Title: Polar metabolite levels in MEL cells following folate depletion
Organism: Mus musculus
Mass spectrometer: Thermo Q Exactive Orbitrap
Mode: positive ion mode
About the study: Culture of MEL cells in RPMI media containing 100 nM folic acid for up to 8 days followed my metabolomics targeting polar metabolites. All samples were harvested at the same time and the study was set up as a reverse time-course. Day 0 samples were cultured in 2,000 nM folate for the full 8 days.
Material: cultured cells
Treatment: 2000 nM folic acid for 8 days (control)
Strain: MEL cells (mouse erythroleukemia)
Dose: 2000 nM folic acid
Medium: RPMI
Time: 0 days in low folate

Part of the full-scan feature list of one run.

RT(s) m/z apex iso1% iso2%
146 332.331 3.0e6 - -
154 151.096 4.0e6 - -
160 118.086 3.2e6 - -
161 151.096 7.2e6 7 -
161 168.123 2.6e6 7 -
161 196.154 1.4e6 10 -
162 130.086 3.4e6 - -
165 298.096 2.7e6 12 -
168 130.086 4.1e6 - -
176 202.180 1.6e6 - -
179 123.055 2.3e7 - -
182 187.054 1.3e6 - -
183 123.055 3.7e7 7 -
189 170.092 3.6e6 8 -
193 355.063 2.2e6 19 -
215 232.154 2.7e6 11 -
215 338.341 1.6e6 - -
223 170.081 2.0e7 8 1
223 118.123 1.3e6 8 -
223 152.071 9.9e5 8 -
227 168.066 1.3e6 9 -
227 150.112 1.1e6 - -
267 138.034 8.3e5 - -
268 136.062 8.4e5 - -
271 221.121 1.0e6 12 -
274 220.118 1.1e7 - -
274 134.027 2.7e6 6 9
274 245.095 1.8e6 - -
274 218.139 1.1e6 12 -
275 281.099 3.0e6 10 1
281 129.105 2.0e6 - -
281 233.163 1.4e6 8 -
283 117.085 2.1e7 4 -
284 241.154 1.7e6 17 -
284 215.139 1.4e6 13 -
287 118.086 3.6e6 - -
293 120.081 4.7e6 8 -
293 175.110 2.8e6 - -
294 176.113 3.6e7 - -
294 166.086 1.6e7 10 -
294 129.105 7.6e6 - -
294 172.106 2.8e6 - -
303 254.125 8.8e5 9 -
316 112.050 1.8e6 - -
316 111.092 1.0e6 - -
316 228.098 8.0e5 9 -
320 139.119 4.5e6 - -
320 142.063 1.7e6 - -
320 137.046 1.3e6 4 -
325 132.102 1.7e7 7 -
332 132.102 3.1e7 7 -
332 139.119 1.8e7 - -
332 86.096 5.5e6 - -
332 115.123 1.4e6 - -
332 92.110 1.1e6 - -
338 162.076 1.3e7 - -
341 115.123 1.4e6 - -
344 130.050 1.4e6 - -
345 216.098 1.1e6 12 -
345 383.399 8.3e5 - -
346 116.071 9.3e5 - -
348 204.123 3.2e6 - -
351 162.076 4.1e7 - -
354 130.159 2.3e6 8 -
355 112.051 4.3e6 4 -
359 162.076 5.6e7 7 1
359 127.061 9.5e6 4 -
359 116.071 1.5e6 7 -
359 145.050 1.5e6 - -
361 132.102 2.8e7 - -
361 115.123 1.4e6 - -
362 139.119 1.3e7 - -
368 118.086 7.8e6 - -
368 150.058 2.3e6 - -
374 115.123 1.5e6 - -
377 156.072 7.7e6 - -
377 150.058 7.7e6 - -
377 192.050 1.2e6 7 -
378 113.107 1.6e6 - -
382 205.097 2.2e6 13 -
384 216.134 1.1e6 - -
384 188.071 1.1e6 - -
385 150.058 9.8e6 6 5
385 138.049 1.9e6 - -
388 156.072 1.1e7 - -
391 282.119 8.8e5 13 -
397 204.087 3.4e6 8 -
397 222.097 2.7e6 8 -
398 267.155 3.6e6 10 2
398 186.076 9.8e5 - -
403 224.113 9.9e5 8 -
404 152.057 1.7e6 - -
413 152.057 4.0e6 5 -
424 165.051 1.8e6 - -
424 184.181 1.7e6 - -
424 159.149 1.2e6 - -
424 158.165 8.4e5 11 -
426 219.097 3.1e6 8 -
426 146.165 2.0e6 7 -
426 115.123 1.8e6 7 -
426 166.072 1.0e6 - -
426 124.024 8.4e5 15 17
431 205.118 5.6e6 9 1
431 189.087 4.4e6 8 -
431 130.050 2.4e6 3 -
431 234.145 8.5e5 - -
433 194.048 3.7e6 6 -
433 205.082 2.7e6 - -
433 187.108 2.6e6 8 -
433 352.124 1.7e6 10 -
433 190.107 1.6e6 - -
433 139.050 1.4e6 - -
433 165.066 1.2e6 - -
433 70.065 8.7e5 - -
433 250.140 8.3e5 8 -
435 124.100 7.1e6 - -
435 282.083 1.1e6 10 -
435 77.091 9.4e5 - -
438 118.086 9.1e6 - -
438 157.134 1.1e6 10 -
440 113.107 3.1e6 - -
440 166.072 2.5e6 - -
440 240.109 1.8e6 - -
440 111.092 1.2e6 - -
440 175.071 1.1e6 - -
445 116.067 4.3e6 - -
445 117.068 2.8e6 - -
445 116.105 1.5e6 - -
445 152.047 1.3e6 - -
445 116.112 1.2e6 - -
445 327.158 9.4e5 - -
447 116.071 7.0e8 0 -
447 122.084 4.5e7 - -
447 117.074 4.3e7 2 1
447 70.065 1.4e7 6 -
447 231.134 3.4e6 10 -
447 138.053 1.1e6 - -
449 116.074 3.8e6 - -
449 241.154 2.2e6 11 -
449 121.081 1.8e6 - -
449 116.065 1.5e6 - -
449 116.103 1.5e6 - -
449 116.036 1.4e6 - -
449 116.078 1.2e6 - -
449 116.029 1.2e6 - -
449 75.076 1.0e6 - -
454 116.037 9.8e5 - -
454 130.159 8.3e5 - -
456 118.086 6.5e6 - -
456 171.113 2.1e6 - -
461 182.081 2.6e7 10 1
461 192.108 1.5e7 - -
461 165.055 3.8e6 10 -
461 136.076 2.3e6 11 -
461 174.085 1.8e6 - -
461 145.100 1.2e6 - -
461 188.101 1.1e6 - -
463 122.081 4.6e6 4 -
463 206.102 4.5e6 9 -
463 191.105 9.9e5 - -
472 162.112 1.2e7 7 1
477 810.133 1.7e6 32 10
495 173.092 4.2e6 7 -
495 144.982 9.2e5 - -
498 166.053 1.3e6 6 4
499 306.129 1.8e7 11 2
504 204.087 1.5e6 8 -
507 344.091 3.8e6 13 4
509 247.057 1.6e7 6 1
509 269.039 1.5e6 6 -
509 292.115 1.1e6 8 4
511 390.114 3.5e6 16 3
514 237.108 6.3e6 8 1
514 247.140 5.9e6 10 -
514 383.399 1.0e6 25 -
516 212.095 1.8e7 7 5
516 255.118 2.9e6 7 -
516 238.092 2.6e6 10 -
516 201.016 1.8e6 4 -
516 253.103 1.5e6 7 -
516 232.043 1.1e6 - -
516 254.069 9.8e5 8 2
518 174.040 9.6e6 6 -
518 210.061 8.4e6 7 -
518 192.050 7.2e6 7 -
518 209.077 1.6e6 7 -
518 225.072 1.4e6 7 -
518 146.045 1.2e6 - -
518 208.045 9.8e5 - -
525 302.070 1.1e6 - -
525 274.092 9.8e5 14 -
527 285.047 1.7e6 - -
527 179.040 1.5e6 - -
532 156.077 1.9e7 - -
532 198.097 1.1e7 - -
532 340.047 3.1e6 - -
532 336.053 2.3e6 - -
532 707.075 1.3e6 - -
532 283.049 1.1e6 - -
532 310.112 1.0e6 13 -
532 393.050 1.0e6 - -
532 287.043 9.9e5 - -
532 391.053 9.2e5 - -
532 380.112 8.4e5 24 -
533 444.056 1.8e6 - -
533 342.044 1.3e6 - -
534 713.066 1.3e7 7 73
534 120.065 1.3e7 6 -
534 711.069 1.0e7 7 -
534 717.060 6.3e6 6 44
534 709.072 5.5e6 7 -
534 441.162 5.1e6 20 3
534 338.050 4.5e6 - -
534 125.076 4.2e6 - -
534 180.087 2.9e6 - -
534 446.053 2.1e6 - -
534 177.043 1.9e6 - -
534 497.060 1.1e6 - -
534 316.055 9.1e5 30 52
534 721.054 8.6e5 - -
534 145.049 8.2e5 - -
536 165.088 1.8e7 - -
536 338.341 1.9e6 25 -
536 203.053 1.6e6 - -
536 499.056 1.6e6 - -
536 157.080 1.6e6 - -
536 448.050 1.4e6 - -
536 102.055 1.3e6 - -
536 118.079 1.3e6 - -
536 132.060 1.2e6 - -
536 258.084 1.2e6 - -
536 501.053 1.0e6 - -
536 666.131 9.4e5 - -
536 110.071 9.3e5 - -
536 86.096 8.6e5 - -
536 232.043 8.2e5 - -
538 269.094 3.5e6 41 -
538 261.167 8.4e5 - -
539 258.110 1.6e9 9 1
539 132.065 1.6e8 5 1
539 86.060 5.8e6 - -
539 440.060 5.2e6 18 19
539 104.107 5.1e6 - -
539 125.000 3.7e6 - -
539 146.165 3.6e6 - -
539 184.073 3.6e6 - -
539 114.055 3.5e6 - -
539 251.124 1.7e6 - -
539 439.064 1.3e6 - -
539 397.646 1.3e6 51 -
539 344.073 9.5e5 - -
539 98.984 9.4e5 - -
540 362.083 2.5e7 11 2
540 336.087 1.3e7 7 2
540 262.102 1.1e7 24 -
540 361.087 5.9e6 - -
540 537.195 2.9e6 28 -
540 458.123 2.1e6 22 -
540 305.084 1.6e6 - -
541 280.092 1.7e7 9 -
541 284.106 1.1e7 7 -
541 258.124 8.9e6 - -
541 515.213 8.0e6 15 4
541 446.159 7.8e6 15 3
541 258.121 5.5e6 - -
541 296.065 4.3e6 8 -
541 397.153 3.5e6 10 -
541 283.109 2.7e6 - -
541 261.604 2.7e6 - -
541 258.218 2.3e6 - -
541 523.199 2.2e6 23 -
541 445.163 2.0e6 - -
541 132.076 1.4e6 - -
541 258.140 1.2e6 - -
541 396.157 1.1e6 - -
541 526.197 9.1e5 - -
541 111.092 8.9e5 - -
543 90.055 3.1e7 3 -
545 129.066 1.2e7 5 -
545 94.062 1.5e6 - -
548 217.129 3.8e6 10 -
550 123.055 2.0e6 - -
552 348.070 1.3e7 10 1
552 118.086 5.5e6 - -
552 329.145 4.2e6 12 2
552 237.108 1.3e6 - -
555 146.092 6.9e6 4 2
557 147.076 2.1e8 6 -
557 123.055 7.2e6 7 -
557 332.561 5.4e6 28 -
557 74.096 3.0e6 - -
557 686.097 1.4e6 27 -
559 664.116 4.4e7 23 6
559 131.053 6.5e6 - -
559 73.790 1.5e6 - -
559 101.071 1.3e6 - -
559 73.789 1.0e6 - -
561 104.107 6.1e6 6 -
561 169.058 3.1e6 - -
561 147.082 2.2e6 - -
561 220.081 1.3e6 - -
561 113.107 1.2e6 - -
561 130.045 1.1e6 - -
561 147.029 8.5e5 - -
563 281.061 1.1e6 21 15
564 147.076 4.5e8 6 1
564 130.050 1.7e8 5 -
564 84.044 1.0e7 5 -
564 148.073 3.6e6 5 -
564 141.018 3.0e6 - -
564 101.071 2.2e6 - -
566 144.982 8.9e5 - -
566 147.068 8.8e5 - -
566 376.042 8.7e5 - -
568 420.107 4.6e6 19 4
568 473.119 3.1e6 17 3
570 155.043 3.1e6 - -
573 133.061 1.5e8 4 1
573 116.034 1.2e7 4 -
573 87.055 9.0e6 2 -
573 493.111 2.4e6 23 6
573 251.069 2.2e6 - -
573 74.024 1.2e6 - -
573 134.058 1.1e6 - -
573 88.039 8.1e5 - -
575 141.018 1.5e7 7 -
575 90.055 5.1e6 - -
575 159.029 1.3e6 10 -
576 382.042 8.1e5 - -
577 177.039 8.8e7 7 1
577 199.021 3.4e7 6 1
577 194.066 1.3e7 7 1
577 129.018 5.1e6 6 -
577 375.053 4.7e6 12 -
577 361.057 3.9e6 - -
577 383.039 3.0e6 15 -
577 551.073 2.8e6 35 12
577 372.044 2.7e6 31 -
577 95.013 2.4e6 5 -
577 567.050 1.8e6 22 -
577 364.056 1.8e6 49 -
577 214.995 1.8e6 6 -
577 104.071 1.6e6 - -
577 284.028 1.5e6 33 -
577 200.076 1.0e6 - -
577 360.060 9.9e5 - -
577 255.016 9.8e5 - -
577 276.998 9.5e5 - -
577 377.087 8.9e5 - -
577 222.097 8.7e5 - -
578 378.083 3.2e6 15 -
580 308.109 3.2e6 - -
580 298.096 2.5e6 - -
580 308.106 2.3e6 - -
580 391.018 1.4e6 - -
580 308.115 1.1e6 - -
581 311.094 1.7e7 8 5
582 308.091 4.9e8 11 4
582 375.040 4.0e6 - -
582 179.048 2.8e6 - -
582 76.022 2.1e6 - -
582 233.059 1.4e6 - -
584 399.144 2.0e7 15 4
584 330.072 5.4e6 11 4
584 615.174 1.8e6 - -
584 252.071 1.3e6 - -
585 252.108 1.4e6 - -
586 102.055 5.4e6 - -
586 148.053 1.4e6 - -
587 513.140 1.0e6 21 -
589 491.157 6.7e6 18 4
589 216.063 3.6e6 - -
589 184.058 2.0e6 - -
589 184.089 1.6e6 - -
589 184.009 1.5e6 - -
589 184.055 1.2e6 - -
589 368.091 8.6e5 - -
591 184.064 1.0e7 - -
591 184.082 8.7e6 - -
591 185.071 4.7e6 - -
591 184.061 3.5e6 - -
591 184.140 3.1e6 - -
591 148.065 2.3e6 - -
591 183.991 1.8e6 - -
591 550.205 9.6e5 - -
592 367.139 8.1e7 11 2
593 184.073 1.5e9 5 1
593 148.060 5.3e8 5 1
593 130.050 5.9e7 6 -
593 84.044 1.2e7 6 -
593 102.055 9.1e6 5 -
593 206.055 7.6e6 7 -
593 125.000 3.0e6 - -
593 154.074 2.8e6 - -
593 149.058 1.9e6 - -
593 98.984 1.4e6 - -
593 427.106 1.1e6 21 -
593 353.108 1.0e6 5 -
594 317.082 8.5e5 - -
595 389.121 1.3e6 19 -
